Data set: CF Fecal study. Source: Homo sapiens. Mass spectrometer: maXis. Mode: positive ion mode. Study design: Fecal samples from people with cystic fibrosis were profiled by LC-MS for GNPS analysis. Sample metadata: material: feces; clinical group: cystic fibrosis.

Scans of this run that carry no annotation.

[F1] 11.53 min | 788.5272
mz: 133.0853,144.0766,149.0958,165.0901,166.0905,177.1122,188.1021,221.1397,249.1108,265.1062,293.1376,297.2785,407.3127,408.3164,555.4014,788.5266
I(rel): 9,6,6,14,7,6,4,3,6,4,8,3,100,15,3,11

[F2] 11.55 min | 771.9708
mz: 99.0442,122.0636,133.0853,144.0769,149.0955,165.0912,166.0902,177.1123,184.0725,188.1022,221.1391,247.0978,249.1109,250.1149,265.1065,293.1385,294.1445,555.4027,760.4804,760.9779,768.9921,769.4947,769.6729,769.9949,771.9727
I(rel): 2,2,9,12,6,18,12,8,3,5,3,3,7,2,5,9,2,4,2,2,49,61,2,30,100

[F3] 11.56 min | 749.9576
mz: 99.0438,133.0842,144.0766,149.0946,165.0904,166.0905,177.1122,184.0741,188.1023,221.1372,249.1108,265.1075,276.1548,293.1397,511.3786,555.4022,738.4664,738.9635,745.9974,746.9778,747.4799,747.9813,749.9580
I(rel): 2,6,9,5,15,5,7,3,4,3,6,2,2,7,2,2,2,3,2,43,62,25,100

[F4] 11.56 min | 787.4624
mz: 125.0004,133.0853,144.0768,149.0963,155.1024,163.1132,165.0911,166.0899,177.1111,184.0725,185.0746,186.0765,188.1012,193.1194,204.0856,221.1393,247.0984,249.1110,254.1432,293.1375,305.1537,391.2014,513.3935,514.3924,555.3997,557.4182,604.5955,624.5878,695.4506,743.4061,783.5706,784.4317,784.5767,784.9823,785.4874,787.4634
I(rel): 6,12,17,15,10,13,12,23,7,48,15,6,9,5,11,7,8,22,7,15,5,6,14,7,6,6,5,7,5,5,16,8,14,32,20,100

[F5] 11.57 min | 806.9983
mz: 133.0857,144.0747,149.0959,166.0890,177.1115,184.0734,185.0770,188.1030,210.1134,249.1119,264.2719,293.1404,557.4229,792.6675,804.5369,805.0334,806.9961
I(rel): 4,6,6,3,5,100,5,5,4,7,3,5,7,4,4,3,7

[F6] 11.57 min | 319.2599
mz: 319.1668,319.2594
I(rel): 13,100

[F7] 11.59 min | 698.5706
mz: 306.2782,307.2803,308.2899,321.2579,324.2892,325.2960,339.2676,340.2683,662.5485,663.5543,680.5613,681.5627,698.5739
I(rel): 100,22,4,5,16,4,8,4,9,4,22,11,6

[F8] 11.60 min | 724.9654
mz: 99.0435,113.0582,131.0692,133.0859,144.0770,149.0957,155.0995,163.1125,165.0908,166.0907,177.1125,188.1034,193.1217,210.1163,221.1361,247.0973,249.1118,250.1183,265.1086,293.1392,294.1411,511.3808,512.3788,555.4028,556.4058,699.3787,701.3987,713.9774,714.4786,714.9777,716.4514,716.9492,722.4860,722.9867,724.9651
I(rel): 3,2,2,12,11,9,2,6,20,12,10,5,2,2,5,2,12,2,3,15,3,4,2,5,2,2,3,4,3,2,7,5,18,18,100

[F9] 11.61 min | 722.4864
mz: 99.0436,113.0590,131.0730,133.0858,144.0770,145.0498,149.0952,150.1009,155.0983,163.1129,165.0908,166.0899,175.0967,177.1117,188.1032,193.1225,210.1181,221.1398,249.1115,250.1137,265.1069,279.1211,283.1739,293.1372,294.1432,355.2982,499.7968,512.3763,555.4022,556.4023,713.9721,714.4719,714.9735,716.4542,716.9557,722.4844
I(rel): 9,7,8,70,48,11,40,7,13,8,100,30,10,50,25,13,7,19,49,8,14,10,7,59,10,7,7,7,11,12,13,8,7,28,12,84

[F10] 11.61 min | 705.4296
mz: 125.0002,133.0869,144.0759,145.0508,149.0953,153.0863,165.0905,166.0904,177.1150,184.0735,185.0769,188.1033,191.1444,210.1150,221.1401,243.1516,247.0971,249.1113,250.1141,254.1460,265.1615,276.1561,293.1359,371.0995,371.2603,480.2542,511.3762,555.3994,556.4166,694.4407,694.9295,699.3774,702.9517,703.4516,703.5770,705.4292
I(rel): 2,5,10,3,7,2,17,6,4,34,5,4,2,3,3,4,2,10,3,2,3,2,13,3,2,4,3,5,2,4,3,4,24,38,12,100

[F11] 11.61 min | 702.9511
mz: 99.0467,124.0840,133.0862,144.0769,149.0954,163.1129,165.0903,166.0891,177.1115,184.0729,188.1032,221.1370,249.1127,250.1173,265.1090,265.1606,293.1379,294.1408,306.2774,307.2848,480.2604,491.2822,511.3738,512.3849,555.4009,657.3716,691.9548,692.4565,694.4377,694.9381,695.4395,699.4351,700.4720,700.9800,701.3947,702.9505
I(rel): 10,7,23,23,25,8,47,17,13,100,10,8,15,6,8,7,30,7,8,8,7,6,11,7,6,7,9,9,8,9,8,6,19,17,9,78

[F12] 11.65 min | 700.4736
mz: 99.0431,124.0773,133.0852,144.0767,146.0956,149.0949,153.0893,155.0971,165.0910,166.0897,167.1051,177.1125,179.1058,184.0732,188.1032,193.1210,199.0928,221.1273,247.0986,249.1114,250.1119,265.1085,276.1537,293.1395,294.1408,319.1733,394.2178,463.1907,511.3745,555.4023,655.3622,691.9647,692.4523,694.4376,694.9411,700.4742
I(rel): 22,11,45,47,9,46,11,12,100,37,10,41,12,41,15,12,11,16,12,56,9,34,11,51,13,10,10,13,20,24,10,26,9,26,17,50

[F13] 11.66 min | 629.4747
mz: 121.1011,161.1283,179.1423,232.1281,271.2097,337.2348,338.2344,591.5015,592.4916,627.4568,629.4747
I(rel): 10,8,7,8,5,19,10,5,5,17,100

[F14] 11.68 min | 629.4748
mz: 135.1198,165.1610,178.1520,277.2142,281.2442,319.2206,337.2350,591.5109,626.4546,626.5574,627.4583,629.4749
I(rel): 5,8,5,5,4,4,8,6,5,5,19,100

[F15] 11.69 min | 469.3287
mz: 173.0542,319.2633,466.3871,466.5358,467.3546,467.5352,469.3287
I(rel): 4,3,2,24,3,20,100

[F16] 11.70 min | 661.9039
mz: 133.0848,144.0777,149.0973,157.0841,165.0903,166.0891,177.1089,188.1033,216.0997,221.1339,232.1257,247.0911,249.1131,250.1122,254.1423,293.1389,294.1397,298.1664,320.1469,414.2995,436.2194,511.3810,556.4080,611.3280,613.3469,645.5075,650.4150,655.3434,657.3554,658.4699,658.9243,659.4319,659.4826,659.5791,659.9278,661.9032
I(rel): 20,15,17,10,35,8,17,9,8,8,7,8,28,7,8,14,11,8,8,7,8,10,7,8,7,7,16,7,6,8,40,35,24,7,24,100

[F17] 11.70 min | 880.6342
mz: 149.0951,266.2847,267.2897,272.2566,284.2946,285.2961,302.3046,305.9802,306.9768,520.5053,538.5186,539.5218,540.5235,556.5298,557.5316,558.5365,718.5869,880.6385
I(rel): 4,9,3,16,19,4,5,7,5,6,46,20,4,100,29,8,3,5

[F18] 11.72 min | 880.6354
mz: 149.0976,244.1004,266.2837,267.2912,268.2954,272.2581,273.2614,284.2947,285.3004,305.9774,520.5082,521.5058,538.5186,539.5209,540.5308,556.5295,557.5323,558.5305,718.5789,719.5829,880.6447
I(rel): 3,3,17,3,3,13,6,20,5,13,7,4,55,27,4,100,50,10,4,3,7

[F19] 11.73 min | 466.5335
mz: 297.2709,464.3468,466.5344
I(rel): 9,6,100

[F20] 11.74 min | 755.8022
mz: 184.0746,185.0753
I(rel): 100,4

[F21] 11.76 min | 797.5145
mz: 165.0901,166.0953,167.0961,177.0914,187.1410,205.1202,210.2192,243.0859,335.2530,429.3735,519.2907,520.2992,582.3223,582.8257,583.3273,793.4926,794.0164,794.5111,794.5714,795.0220,795.5654,797.5194
I(rel): 100,22,8,12,6,9,6,6,7,11,32,6,49,36,10,6,10,9,7,8,7,55

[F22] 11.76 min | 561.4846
mz: 133.0872,220.1698,264.2649,265.2507,283.2670,310.3075,559.3770,559.5125,559.6060,561.4841
I(rel): 6,6,9,11,8,6,9,10,9,100

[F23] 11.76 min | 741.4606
mz: 97.0981,99.0432,102.0683,124.0804,133.0853,144.0763,145.0461,146.0646,149.0946,163.1132,165.0894,166.0893,177.1103,178.1131,179.1050,188.1023,210.1157,221.1396,232.1307,249.1107,265.1647,273.1087,279.2226,293.1375,294.1478,513.3914,514.3939,557.4206,558.4156,734.1263,735.7888,736.9077,738.1489,739.4714,739.8070,741.4571
I(rel): 10,17,11,13,52,58,13,11,100,16,11,61,41,10,13,49,20,13,23,19,10,13,12,52,12,13,16,31,10,10,12,10,10,28,49,84

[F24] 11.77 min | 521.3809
mz: 93.0694,225.1070,270.3232,518.4241,519.3857,521.3816
I(rel): 3,3,3,3,4,100

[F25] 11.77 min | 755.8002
mz: 184.0745,185.0766
I(rel): 100,4

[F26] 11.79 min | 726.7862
mz: 99.0437,113.0577,133.0858,134.0888,144.0767,146.0933,149.0956,150.1023,163.1138,166.0896,177.1131,178.1153,184.0713,188.1014,199.0936,210.1142,221.1361,232.1300,247.0959,249.1122,250.1172,254.1416,273.1104,293.1386,513.3939,514.3973,557.4241,558.4250,697.3380,719.4568,719.7800,721.1152,723.4799,724.8024,725.1341,726.7897
I(rel): 15,11,58,11,62,18,96,13,13,51,51,11,10,20,10,32,25,15,11,44,14,15,12,39,23,13,26,15,10,14,11,14,13,43,48,100

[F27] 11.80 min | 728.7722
mz: 99.0425,133.0839,144.0769,145.0799,146.0672,149.0958,166.0897,167.0895,177.1114,184.0732,188.1026,191.1031,210.1163,221.1166,221.1378,232.1266,247.0971,249.1128,254.1396,293.1360,304.0562,353.2004,415.3014,513.3945,557.4147,558.4213,701.3976,724.7997,725.1344,725.4692,725.8094,726.1401,726.4524,726.7868,727.1196,728.7713
I(rel): 23,59,85,14,15,80,36,18,48,39,27,13,25,27,19,23,19,31,21,24,17,19,15,24,37,22,14,28,15,43,16,24,100,85,83,93

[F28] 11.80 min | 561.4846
mz: 109.1005,145.0271,159.1186,167.0741,177.0550,213.1831,241.2131,247.2404,264.2707,265.2521,283.2621,421.3339,529.4894,547.5080,559.3843,561.4860
I(rel): 5,8,4,7,12,4,5,3,3,10,11,3,4,3,4,100

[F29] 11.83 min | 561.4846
mz: 121.1032,165.1243,191.1766,227.2044,236.2395,247.2454,264.2675,265.2529,283.2603,515.3155,547.5090,559.3837,561.4838
I(rel): 4,4,5,4,5,4,9,32,11,6,6,10,100

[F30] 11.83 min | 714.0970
mz: 99.0449,102.0649,113.0572,133.0849,144.0767,146.0621,149.0957,150.0995,163.1100,165.0896,166.0902,177.1114,188.1015,210.1147,221.1404,232.1289,247.0973,249.1120,254.1406,293.1360,306.2803,513.3913,514.3986,557.4193,558.4213,648.3536,670.3762,706.0995,710.1309,710.4575,710.7955,711.1258,711.7745,712.1092,712.4446,714.0976
I(rel): 23,16,15,37,34,15,82,13,18,14,46,50,51,12,19,12,12,38,15,24,14,32,18,26,24,12,12,12,23,39,31,24,100,81,85,86

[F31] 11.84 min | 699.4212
mz: 99.0435,133.0855,144.0770,149.0969,150.1001,165.0910,166.0894,177.1115,184.0748,188.1037,191.1047,210.1166,221.1354,232.1264,249.1114,254.1412,265.1621,293.1385,513.3931,514.3979,557.4173,558.4205,690.7762,691.4279,691.7614,692.0902,692.3887,695.4515,695.7843,696.1161,696.4500,696.7867,697.1033,697.4351,697.7690,699.4208
I(rel): 10,32,22,40,7,7,16,28,6,22,6,14,8,11,20,10,8,13,20,8,16,11,8,7,11,6,7,9,21,19,16,7,100,95,74,66

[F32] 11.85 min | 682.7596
mz: 99.0438,102.0672,124.0793,133.0857,144.0764,146.0667,146.0936,149.0958,150.1000,165.0889,166.0894,175.0938,177.1115,188.1019,210.1159,221.1365,232.1262,249.1113,254.1430,273.1106,293.1375,294.1418,323.8451,513.3946,514.3970,557.4197,558.4211,670.3775,675.0956,675.4302,676.7507,677.0808,677.4216,680.7714,681.1080,682.7601
I(rel): 9,5,8,23,22,9,6,28,7,6,29,5,23,13,8,11,7,19,6,6,20,6,6,14,7,14,7,6,9,10,7,11,8,32,45,100

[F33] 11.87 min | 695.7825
mz: 121.0983,133.0862,135.1212,144.0787,149.0958,158.0807,161.1277,163.1523,166.0887,177.1110,184.0712,188.0974,191.1043,201.1609,215.1826,232.1384,249.1100,254.1482,278.1682,293.1394,309.1880,321.2592,339.2657,340.2773,412.2835,414.3000,415.3019,416.2986,416.3254,481.2670,513.3948,525.2881,553.5378,692.5173,693.4745,693.5362
I(rel): 11,12,7,19,18,11,7,10,18,8,16,11,9,20,8,7,15,7,14,11,8,8,14,11,23,100,36,8,8,10,16,8,9,10,8,8

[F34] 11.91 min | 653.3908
mz: 133.0816,144.0727,146.0601,146.0883,149.0912,150.0949,166.0851,177.1065,188.0974,191.0999,210.1087,221.1317,232.1204,249.1041,254.1349,265.1559,289.1231,293.1295,338.8446,367.8607,503.2476,513.3789,514.3807,557.4005,645.7272,646.0609,646.3923,647.3362,647.7164,648.0477,648.3464,648.3698,651.4042,651.7407,653.3904
I(rel): 37,37,13,9,56,11,28,34,23,8,11,16,9,44,10,11,8,35,8,11,8,42,12,16,11,9,10,11,19,12,8,10,33,30,100

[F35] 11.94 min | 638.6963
mz: 99.0378,124.0734,133.0781,144.0677,146.0554,149.0871,166.0799,177.1006,188.0936,191.0939,199.1138,221.1227,232.1153,249.0972,254.1238,279.8037,293.1205,294.1243,488.5565,513.3629,514.3663,557.3904,603.2886,603.7925,625.3033,625.8051,626.3027,631.0308,631.3712,632.6831,633.0157,633.6927,636.4835,636.7044,637.0485,638.6940
I(rel): 21,21,59,42,28,100,44,38,21,15,16,27,21,46,21,16,60,14,16,70,20,24,18,14,23,23,23,26,14,20,24,18,14,32,33,90

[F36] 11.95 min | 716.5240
mz: 252.2524,253.2571,264.2533,265.2563,266.2629,282.2620,283.2646,506.4556,518.4583,519.4622,520.4749,536.4719,537.4758,698.5140,699.5189,700.5240
I(rel): 32,5,100,24,4,12,3,4,10,6,4,30,12,41,19,7

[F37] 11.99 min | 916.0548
mz: 99.0410,133.0822,134.0866,144.0723,145.0445,149.0922,163.1075,166.0852,168.0996,175.0904,177.1071,178.1108,188.0971,189.0712,199.1195,210.1084,221.1331,249.1058,265.1573,277.1204,279.1150,293.1314,513.3801,514.3838,557.4055,558.4099,700.3692,700.8694,701.3721,883.0541,912.5135,913.0251,913.0766,913.5798,914.0860,916.0583
I(rel): 9,82,9,56,13,55,11,45,12,16,54,12,31,9,13,10,27,20,12,11,10,21,52,18,87,34,32,11,11,12,14,18,41,44,36,100

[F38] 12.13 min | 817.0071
mz: 99.0438,133.0851,144.0768,149.0970,150.0992,157.0863,163.1104,166.0895,177.1131,188.1015,191.1033,210.1178,221.1377,232.1270,247.0959,249.1136,265.1618,273.1126,293.1375,294.1385,326.1616,513.3968,514.4008,557.4202,558.4240,559.4265,745.4245,783.5018,784.0054,784.4999,805.5091,806.0079,814.0285,814.5308,815.0309,817.0056
I(rel): 2,9,13,15,3,2,3,9,8,9,2,3,3,3,3,8,3,3,7,2,3,9,5,14,7,2,2,7,7,3,3,2,40,39,28,100

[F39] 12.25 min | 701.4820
mz: 99.0434,133.0851,144.0768,149.0959,150.0977,163.1115,165.0901,166.0898,175.0946,177.1123,184.0712,188.1039,221.1359,247.0955,249.1118,250.1158,264.2682,293.1396,294.1420,298.1680,480.2571,513.3947,514.3986,557.4210,558.4208,657.3683,673.4348,682.5663,683.5656,692.9682,693.4677,695.4446,695.9467,696.4496,699.3746,701.4815
I(rel): 17,47,35,100,11,11,7,33,7,34,6,13,10,14,57,7,17,57,7,7,9,22,17,26,9,8,8,6,8,8,6,16,19,9,8,56

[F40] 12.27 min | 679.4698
mz: 99.0437,113.0612,133.0860,144.0769,145.0492,149.0958,150.0989,155.1005,163.1106,165.0905,166.0898,177.1112,188.1031,221.1175,221.1369,247.0977,249.1122,276.1526,293.1385,294.1432,455.7641,458.2408,513.3932,514.3973,540.2839,557.4203,611.3287,613.3369,655.3483,657.3680,670.9539,671.4573,673.4344,673.9327,674.4348,679.4688
I(rel): 18,6,38,40,6,100,9,5,11,7,25,36,7,10,13,8,46,6,54,5,5,13,30,12,5,21,6,11,10,10,12,8,40,23,7,51
